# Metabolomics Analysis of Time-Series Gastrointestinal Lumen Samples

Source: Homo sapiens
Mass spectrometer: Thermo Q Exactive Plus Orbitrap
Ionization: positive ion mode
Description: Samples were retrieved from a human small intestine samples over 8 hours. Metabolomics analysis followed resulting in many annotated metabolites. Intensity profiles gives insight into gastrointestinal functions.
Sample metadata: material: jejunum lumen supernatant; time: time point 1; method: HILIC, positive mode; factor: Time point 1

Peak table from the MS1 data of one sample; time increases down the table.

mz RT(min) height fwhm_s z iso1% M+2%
295.085 5.11 4.3e5 4 - - -
234.160 5.11 3.8e5 3 - - -
214.032 5.11 7.0e5 5 - - -
447.348 5.11 1.5e5 5 - - -
155.041 5.12 2.0e5 4 - - -
77.039 5.13 1.8e6 11 1 9 -
214.100 5.13 1.3e6 7 - - -
268.105 5.13 7.1e5 4 1 8 -
214.150 5.13 6.0e5 3 1 16 -
60.064 5.13 3.9e5 28 - - -
119.069 5.13 3.2e5 254 - - -
200.074 5.14 1.5e5 12 - - -
152.071 5.14 1.5e5 4 - - -
124.076 5.15 8.7e5 2 - - -
343.296 5.15 5.8e5 3 1 18 -
455.117 5.15 1.7e5 4 - - -
84.081 5.15 1.0e6 20 - - -
84.064 5.16 3.8e5 16 - - -
77.039 5.17 1.8e6 5 - - -
60.045 5.17 1.2e6 4 - - -
128.082 5.17 7.6e5 3 - - -
61.040 5.17 5.5e5 8 - - -
114.092 5.18 3.7e5 56 - - -
84.081 5.19 1.0e6 2 1 9 -
194.118 5.19 7.9e5 4 - - -
203.139 5.19 2.8e5 2 - - -
214.034 5.20 7.2e5 4 - - -
198.177 5.20 2.2e5 3 - - -
89.060 5.21 1.9e5 49 - - -
124.087 5.22 4.9e5 4 - - -
327.083 5.22 3.4e5 5 1 21 -
390.152 5.22 2.8e5 6 - - -
367.076 5.22 2.8e5 6 - - -
100.079 5.22 1.3e5 5 - - -
100.112 5.22 5.1e5 4 - - -
95.049 5.22 4.8e5 63 - - -
116.144 5.22 2.9e5 26 - - -
230.141 5.22 1.9e5 13 - - -
142.997 5.22 1.9e5 44 - - -
214.113 5.22 1.7e5 6 - - -
